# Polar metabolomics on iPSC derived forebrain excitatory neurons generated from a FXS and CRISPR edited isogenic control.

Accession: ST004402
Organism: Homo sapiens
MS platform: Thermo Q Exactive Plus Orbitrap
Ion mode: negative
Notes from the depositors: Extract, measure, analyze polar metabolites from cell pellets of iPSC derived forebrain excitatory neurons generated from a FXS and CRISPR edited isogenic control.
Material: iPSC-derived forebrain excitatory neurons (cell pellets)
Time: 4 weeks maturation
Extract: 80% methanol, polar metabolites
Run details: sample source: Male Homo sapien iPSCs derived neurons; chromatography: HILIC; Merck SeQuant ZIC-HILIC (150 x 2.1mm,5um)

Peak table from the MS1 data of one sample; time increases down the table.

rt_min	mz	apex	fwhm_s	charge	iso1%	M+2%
13.05	227.093	3.4e4	7	-	-	-
13.06	240.089	6.1e4	14	-	-	-
13.06	257.116	4.5e4	6	-	-	-
13.08	121.040	2.7e5	26	-	-	-
13.08	189.077	2.7e5	13	-	-	-
13.08	94.003	1.6e5	7	-	-	-
13.08	146.071	1.6e5	17	-	-	-
13.08	184.062	1.5e5	17	-	-	-
13.08	201.078	1.5e5	17	-	-	-
13.08	174.066	1.2e5	13	-	-	-
13.08	200.057	1.0e5	12	-	-	-
13.08	147.030	1.0e5	17	-	-	-
13.08	178.062	9.8e4	16	-	-	-
13.08	134.071	9.6e4	16	-	-	-
13.08	159.030	9.2e4	17	-	-	-
13.08	199.062	9.1e4	16	-	-	-
13.08	162.078	8.8e4	16	-	-	-
13.08	132.019	8.3e4	16	-	-	-
13.08	226.073	6.8e4	12	1	4	-
13.08	76.003	6.8e4	7	-	-	-
13.08	170.046	6.7e4	13	-	-	-
13.08	188.093	6.5e4	17	-	-	-
13.08	137.046	6.2e4	20	-	-	-
13.08	104.024	6.1e4	19	-	-	-
13.08	217.073	5.9e4	17	-	-	-
13.08	94.040	5.8e4	19	-	-	-
13.08	232.084	5.8e4	13	-	-	-
13.08	98.035	5.3e4	16	-	-	-
13.08	190.061	5.2e4	17	-	-	-
13.08	79.029	5.0e4	12	-	-	-
13.08	123.030	4.9e4	16	-	-	-
13.08	117.045	4.6e4	17	-	-	-
13.08	108.032	4.5e4	12	-	-	-
13.08	97.003	4.4e4	12	-	-	-
13.08	180.077	4.3e4	12	-	-	-
13.08	189.041	4.1e4	16	-	-	-
13.08	126.030	4.0e4	17	-	-	-
13.08	164.065	4.0e4	14	-	-	-
13.08	84.019	3.9e4	25	-	-	-
13.08	119.035	3.7e4	7	-	-	-
13.08	95.060	3.7e4	13	-	-	-
13.08	256.084	3.6e4	6	-	-	-
13.08	153.030	3.6e4	17	-	-	-
13.08	187.098	3.5e4	14	-	-	-
13.08	164.057	3.4e4	6	-	-	-
13.08	155.045	3.4e4	20	-	-	-
13.08	93.044	3.3e4	12	-	-	-
13.08	218.104	3.3e4	23	-	-	-
13.10	167.107	3.5e4	48	-	-	-
13.13	117.927	2.6e5	28	-	-	-
13.13	197.083	4.8e4	14	-	-	-
13.13	125.899	3.5e4	17	-	-	-
13.15	234.914	4.7e4	32	-	-	-
13.20	154.946	5.0e4	77	-	-	-
13.27	107.933	4.9e4	68	-	-	-
13.27	91.039	3.3e4	43	-	-	-
13.27	235.079	3.2e4	19	-	-	-
13.28	293.064	9.1e4	22	1	5	-
13.30	271.082	4.4e4	16	-	-	-
13.30	315.045	4.2e4	19	-	-	-
13.30	139.006	3.3e4	28	-	-	-
13.32	117.019	8.0e4	7	-	-	-
13.32	195.085	7.5e4	22	-	-	-
13.32	103.039	3.5e4	42	-	-	-
13.32	103.998	3.3e4	46	-	-	-
13.34	172.957	1.2e5	96	-	-	-
13.34	156.077	4.4e4	19	-	-	-
13.34	186.067	3.2e4	7	-	-	-
13.37	147.055	4.4e4	9	-	-	-
13.37	212.057	4.0e4	7	-	-	-
13.37	125.899	4.0e4	10	-	-	-
13.37	104.024	3.9e4	7	-	-	-
13.37	197.083	3.5e4	9	-	-	-
13.37	189.041	3.4e4	16	-	-	-
13.37	121.059	3.3e4	7	-	-	-
13.46	163.039	3.4e4	41	-	-	-
13.46	218.104	3.2e4	19	-	-	-
13.49	74.992	1.1e5	70	-	-	-
13.49	117.020	1.0e5	23	-	-	-
13.49	132.039	5.9e4	54	-	-	-
13.49	219.088	5.4e4	57	-	-	-
13.49	117.045	5.3e4	45	-	-	-
13.49	114.935	4.7e4	100	-	-	-
13.49	141.030	4.4e4	6	-	-	-
13.49	197.082	3.3e4	12	-	-	-
13.51	105.935	1.1e5	94	-	-	-
13.51	196.975	5.6e4	13	-	-	-
13.54	167.107	3.2e4	10	-	-	-
13.56	128.034	2.3e5	99	-	-	-
13.63	125.899	4.6e4	7	-	-	-
13.66	213.186	3.5e4	48	-	-	-
13.66	71.012	3.4e4	36	-	-	-
13.68	216.853	3.7e4	19	-	-	-
13.68	152.001	3.5e4	12	-	-	-
13.71	260.893	7.0e4	77	-	-	-
13.71	172.070	4.2e4	7	-	-	-
13.71	252.100	4.0e4	7	-	-	-
13.73	294.868	3.5e4	48	-	-	-
13.75	123.901	1.2e5	112	-	-	-
13.75	240.089	6.4e4	9	-	-	-
13.75	223.073	4.9e4	6	-	-	-
13.75	125.899	4.3e4	6	-	-	-
13.75	158.054	3.9e4	51	-	-	-
13.75	145.040	3.6e4	6	-	-	-
13.75	218.104	3.5e4	9	-	-	-
13.75	135.050	3.4e4	26	-	-	-
13.75	119.035	3.3e4	32	-	-	-
13.78	112.936	5.6e4	15	-	-	-
13.83	94.003	1.3e5	7	-	-	-
13.83	76.003	5.3e4	10	-	-	-
13.83	254.876	3.9e4	93	-	-	-
13.83	168.041	3.6e4	19	-	-	-
13.83	181.051	3.6e4	9	-	-	-
13.83	160.892	3.6e4	46	-	-	-
13.83	178.073	3.3e4	13	-	-	-
13.85	72.008	3.9e4	46	-	-	-
13.85	141.030	3.7e4	20	-	-	-
13.88	170.046	5.5e4	39	-	-	-
13.88	197.083	3.9e4	25	-	-	-
13.88	187.073	3.8e4	15	-	-	-
13.90	272.936	3.8e4	11	-	-	-
13.92	74.992	1.1e5	22	-	-	-
13.92	125.899	4.7e4	12	-	-	-
13.95	82.945	1.8e5	186	-	-	-
13.97	72.992	3.2e4	6	-	-	-
14.00	104.024	5.0e4	9	-	-	-
14.00	79.029	4.6e4	22	-	-	-
14.00	141.030	4.1e4	19	-	-	-
14.00	93.045	3.8e4	23	-	-	-
14.00	227.104	3.5e4	6	-	-	-
14.00	122.966	3.2e4	9	-	-	-
14.02	109.003	3.7e4	9	-	-	-
14.02	97.003	3.3e4	6	-	-	-
14.07	216.853	3.5e4	12	-	-	-
14.09	126.019	3.8e4	15	-	-	-
14.09	103.039	3.8e4	15	-	-	-
14.09	278.891	3.7e4	44	-	-	-
14.09	201.089	3.4e4	12	-	-	-
14.09	211.097	3.2e4	73	-	-	-
14.12	117.019	1.3e5	7	-	-	-
14.12	226.073	7.9e4	4	-	-	-
14.12	232.084	7.1e4	6	-	-	-
14.12	220.084	6.1e4	4	-	-	-
14.12	189.041	5.5e4	22	-	-	-
14.12	227.105	5.0e4	4	-	-	-
14.12	220.900	4.7e4	32	-	-	-
14.12	238.073	4.6e4	10	-	-	-
14.12	174.041	4.2e4	16	-	-	-
14.12	215.057	3.9e4	13	-	-	-
14.12	258.100	3.9e4	15	-	-	-
14.12	136.014	3.9e4	16	-	-	-
14.12	192.077	3.6e4	10	-	-	-
14.12	198.936	3.5e4	20	-	-	-
14.12	95.060	3.4e4	13	-	-	-
14.12	94.971	3.4e4	65	-	-	-
14.19	117.019	5.4e4	6	-	-	-
14.19	151.039	4.2e4	45	-	-	-
14.19	125.899	4.0e4	12	-	-	-
14.19	168.041	3.7e4	19	-	-	-
14.24	141.066	3.8e4	15	-	-	-
14.26	257.116	4.4e4	9	-	-	-
14.26	220.084	4.2e4	7	-	-	-
14.26	172.070	4.1e4	17	-	-	-
14.26	155.045	3.9e4	12	-	-	-
14.26	164.065	3.8e4	16	-	-	-
14.31	94.003	1.6e5	7	-	-	-
14.31	117.019	1.5e5	4	-	-	-
14.31	237.089	9.0e4	3	-	-	-
14.31	241.084	7.8e4	3	1	4	-
14.31	84.019	7.7e4	9	-	-	-
14.31	118.004	7.1e4	9	-	-	-
14.31	123.030	6.3e4	9	-	-	-
14.31	153.030	5.6e4	15	-	-	-
14.31	230.068	5.3e4	3	-	-	-
14.31	244.084	5.0e4	16	-	-	-
14.31	220.084	4.7e4	3	-	-	-
14.31	182.056	4.3e4	6	-	-	-
14.31	126.030	4.1e4	60	-	-	-
14.31	206.068	3.8e4	10	-	-	-
14.31	127.014	3.7e4	15	-	-	-
14.31	271.095	3.6e4	3	-	-	-
14.31	95.060	3.6e4	6	-	-	-
14.31	131.090	3.4e4	17	-	-	-
14.36	72.008	3.7e4	16	-	-	-
14.41	216.916	3.3e4	9	-	-	-
14.46	238.898	3.5e4	16	-	-	-
14.55	117.020	1.3e5	7	-	-	-
14.55	89.013	1.1e5	13	-	-	-
14.55	115.029	4.9e4	12	-	-	-
14.55	231.089	4.2e4	8	-	-	-
14.58	74.992	1.3e5	38	-	-	-
14.58	187.073	3.3e4	10	-	-	-
14.60	82.040	2.8e5	180	-	-	-
14.60	146.035	2.2e5	12	-	-	-
14.60	94.003	1.5e5	10	-	-	-
14.60	138.030	1.4e5	12	-	-	-
14.60	117.020	1.3e5	4	-	-	-
14.60	135.067	1.0e5	12	-	-	-
14.60	169.051	1.0e5	10	-	-	-
14.60	151.050	9.8e4	12	-	-	-
14.60	160.062	9.8e4	12	-	-	-
14.60	134.071	9.3e4	12	-	-	-
14.60	104.024	8.3e4	9	-	-	-
14.60	98.035	7.8e4	10	-	-	-
14.60	151.062	7.5e4	12	-	-	-
14.60	176.057	7.4e4	10	-	-	-
14.60	107.037	7.0e4	6	-	-	-
14.60	143.035	6.8e4	10	-	-	-
14.60	84.019	6.6e4	10	-	-	-
14.60	123.030	6.5e4	6	-	-	-
14.60	94.040	6.1e4	10	-	-	-
14.60	207.088	5.6e4	9	-	-	-
14.60	132.039	5.4e4	10	-	-	-
14.60	215.093	5.4e4	12	-	-	-
14.60	146.046	5.3e4	7	-	-	-
14.60	116.034	5.3e4	48	-	-	-
14.60	168.041	5.0e4	10	-	-	-
14.60	212.057	5.0e4	13	-	-	-
14.60	158.054	5.0e4	13	-	-	-
14.60	164.065	4.4e4	10	-	-	-
14.60	218.104	4.2e4	10	-	-	-
14.60	197.083	3.6e4	6	-	-	-
14.60	163.050	3.6e4	10	-	-	-
14.60	122.966	3.5e4	19	-	-	-
14.60	187.098	3.5e4	7	-	-	-
14.60	119.043	3.4e4	7	-	-	-
14.60	201.089	3.4e4	13	-	-	-
14.60	221.068	3.3e4	6	-	-	-
14.63	225.089	1.1e5	7	-	-	-
14.63	230.105	7.2e4	7	-	-	-
14.63	170.046	6.4e4	12	-	-	-
14.63	189.041	5.9e4	12	-	-	-
14.63	218.068	5.5e4	12	-	-	-
14.63	182.046	5.3e4	13	-	-	-
14.63	251.105	5.2e4	4	-	-	-
14.63	118.003	5.1e4	13	-	-	-
14.63	215.057	4.6e4	7	-	-	-
14.63	115.014	4.3e4	9	-	-	-
14.63	141.030	4.1e4	13	-	-	-
14.63	182.056	4.1e4	6	-	-	-
14.63	155.045	4.0e4	13	-	-	-
14.63	282.111	3.5e4	5	-	-	-
14.63	127.014	3.4e4	9	-	-	-
14.63	174.030	3.3e4	9	-	-	-
14.72	196.909	5.0e4	83	-	-	-
14.72	178.902	3.6e4	22	-	-	-
14.75	96.959	3.3e4	10	-	-	-
14.77	117.020	1.2e5	9	-	-	-
14.80	131.090	3.5e4	31	-	-	-
14.82	135.894	3.4e4	9	-	-	-
14.84	226.073	6.6e4	7	-	-	-
14.84	188.093	5.2e4	12	-	-	-
14.84	197.083	4.8e4	26	-	-	-
14.84	180.077	4.6e4	16	-	-	-
14.84	192.077	4.3e4	12	-	-	-
14.84	123.030	4.3e4	12	-	-	-
14.84	122.071	3.5e4	17	-	-	-
14.87	117.019	1.2e5	9	-	-	-
14.87	132.039	5.8e4	6	-	-	-
14.87	190.061	5.8e4	13	-	-	-
14.87	115.029	5.7e4	6	-	-	-
14.87	170.046	5.6e4	7	-	-	-
14.87	182.046	5.2e4	13	-	-	-
14.87	144.019	4.4e4	15	-	-	-
14.87	118.004	4.2e4	6	-	-	-
14.87	146.046	4.1e4	6	-	-	-
14.87	218.104	4.1e4	9	-	-	-
14.87	123.038	4.0e4	13	-	-	-
14.87	172.070	3.6e4	7	-	-	-
14.87	158.054	3.6e4	6	-	-	-
14.87	187.073	3.4e4	12	-	-	-
14.87	206.068	3.4e4	22	-	-	-
14.87	186.067	3.3e4	9	-	-	-
14.87	131.043	3.3e4	15	-	-	-
14.87	178.073	3.3e4	13	-	-	-
14.89	212.057	5.3e4	10	-	-	-
14.89	126.030	4.6e4	41	-	-	-
14.89	160.070	3.5e4	13	-	-	-
14.89	199.133	3.5e4	103	-	-	-
14.89	234.099	3.3e4	6	-	-	-
14.92	128.932	2.4e5	174	-	-	-
14.92	72.008	3.9e4	13	-	-	-
14.99	117.045	5.0e4	20	-	-	-
14.99	215.068	4.0e4	6	-	-	-
14.99	180.041	3.4e4	9	-	-	-
14.99	222.078	3.3e4	4	-	-	-
15.04	117.020	1.0e5	9	-	-	-
15.04	79.029	4.9e4	29	-	-	-
15.04	141.030	3.9e4	25	-	-	-
15.04	271.095	3.3e4	7	-	-	-
15.06	115.014	5.8e4	7	-	-	-
15.06	84.019	5.4e4	15	-	-	-
15.06	119.035	4.5e4	9	-	-	-
15.06	155.045	4.3e4	30	-	-	-
15.06	168.041	3.5e4	15	-	-	-
15.06	108.032	3.5e4	20	-	-	-
15.06	160.892	3.2e4	22	-	-	-
15.09	74.992	1.2e5	65	-	-	-
15.11	119.035	4.1e4	16	-	-	-
15.11	200.173	3.7e4	152	-	-	-
15.11	126.019	3.7e4	31	-	-	-
15.11	160.070	3.3e4	9	-	-	-
15.13	76.969	2.7e5	25	-	-	-
15.13	87.044	2.1e5	231	-	-	-
15.13	117.020	8.2e4	7	-	-	-
15.13	91.039	4.6e4	90	-	-	-
15.18	94.992	1.6e5	132	-	-	-
15.18	148.961	3.2e4	20	-	-	-
15.23	116.923	4.0e4	28	-	-	-
15.28	87.044	1.9e5	9	-	-	-
15.28	158.054	3.7e4	23	-	-	-
15.28	135.038	3.2e4	15	-	-	-
15.28	182.056	3.2e4	12	-	-	-
15.30	118.926	1.7e5	131	-	-	-
15.30	226.073	7.2e4	10	-	-	-
15.30	118.003	6.0e4	55	-	-	-
15.30	220.084	4.7e4	4	-	-	-
15.30	215.057	4.0e4	15	-	-	-
15.30	178.073	3.7e4	22	-	-	-
15.30	215.068	3.6e4	10	-	-	-
15.40	134.894	2.8e5	73	-	-	-
15.40	128.071	3.5e4	29	-	-	-
15.42	159.893	3.4e4	29	-	-	-
15.45	117.020	1.2e5	4	-	-	-
15.45	84.019	5.4e4	16	-	-	-
15.45	207.088	4.8e4	10	-	-	-
15.45	206.068	3.8e4	9	-	-	-
15.45	141.066	3.8e4	12	-	-	-
15.45	94.971	3.7e4	60	-	-	-
15.45	158.054	3.6e4	6	-	-	-
15.45	256.084	3.3e4	6	-	-	-
15.45	160.070	3.2e4	12	-	-	-
15.47	116.932	3.2e4	13	-	-	-
15.55	94.992	1.7e5	6	-	-	-
15.55	225.089	1.1e5	6	-	-	-
15.55	218.104	4.8e4	13	-	-	-
15.55	215.068	4.1e4	12	-	-	-
15.55	160.892	4.0e4	9	-	-	-
15.55	197.083	3.9e4	6	-	-	-
15.55	221.068	3.6e4	4	-	-	-
15.55	136.014	3.5e4	10	-	-	-
15.55	186.041	3.3e4	6	-	-	-
15.57	117.045	4.5e4	29	-	-	-
15.57	163.050	3.9e4	17	-	-	-
15.57	185.118	3.8e4	106	-	-	-
15.57	108.032	3.8e4	19	-	-	-
15.59	223.073	5.5e4	6	-	-	-
15.59	115.014	5.0e4	7	-	-	-
15.59	123.030	4.9e4	13	-	-	-
15.59	126.019	4.4e4	29	-	-	-
15.59	196.935	3.8e4	13	-	-	-
15.62	294.831	5.0e4	94	-	-	-
15.64	116.923	3.8e4	6	-	-	-
15.67	220.084	6.2e4	6	-	-	-
15.67	172.070	4.3e4	12	-	-	-
15.67	132.030	4.1e4	9	-	-	-
15.67	218.104	4.1e4	12	-	-	-
15.67	136.014	4.0e4	7	-	-	-
15.67	187.073	3.6e4	22	-	-	-
15.67	234.099	3.5e4	10	-	-	-
15.69	117.019	1.1e5	7	-	-	-
15.69	170.046	6.9e4	20	-	-	-
15.69	207.088	4.7e4	22	-	-	-
15.69	174.041	4.4e4	17	-	-	-
15.69	160.070	3.9e4	6	-	-	-
15.69	116.931	3.7e4	6	-	-	-
15.69	124.014	3.6e4	6	-	-	-
15.72	94.992	1.7e5	10	-	-	-
15.72	122.966	4.0e4	15	-	-	-
15.74	76.003	5.0e4	60	-	-	-
15.74	146.046	4.9e4	22	-	-	-
15.74	281.116	3.5e4	9	-	-	-
15.76	140.965	3.5e4	7	-	-	-
15.79	135.894	3.9e4	48	-	-	-
15.79	136.039	3.8e4	44	-	-	-
15.79	131.090	3.7e4	26	-	-	-
15.79	116.923	3.5e4	10	-	-	-
15.81	76.969	2.6e5	12	-	-	-
15.81	117.020	1.3e5	6	-	-	-
15.81	196.909	4.2e4	38	-	-	-
15.84	107.037	6.8e4	6	-	-	-
15.84	143.035	6.6e4	60	-	-	-
15.84	84.019	6.4e4	20	-	-	-
15.84	94.040	5.9e4	13	-	-	-
15.84	269.116	5.5e4	4	-	-	-
15.84	131.043	4.9e4	12	-	-	-
15.84	164.065	4.4e4	29	-	-	-
15.84	119.035	4.1e4	10	-	-	-
15.84	116.931	3.7e4	15	-	-	-
15.84	174.030	3.6e4	6	-	-	-
15.96	165.018	3.3e4	13	-	-	-
15.98	94.992	1.8e5	15	-	-	-
16.01	216.934	3.5e4	12	-	-	-
16.05	94.003	1.7e5	15	-	-	-
16.05	117.020	1.2e5	6	-	-	-
16.05	108.032	3.7e4	29	-	-	-
16.05	122.966	3.7e4	13	-	-	-
16.08	104.024	5.9e4	20	-	-	-
16.08	116.931	3.7e4	19	-	-	-
16.08	194.946	3.4e4	26	-	-	-
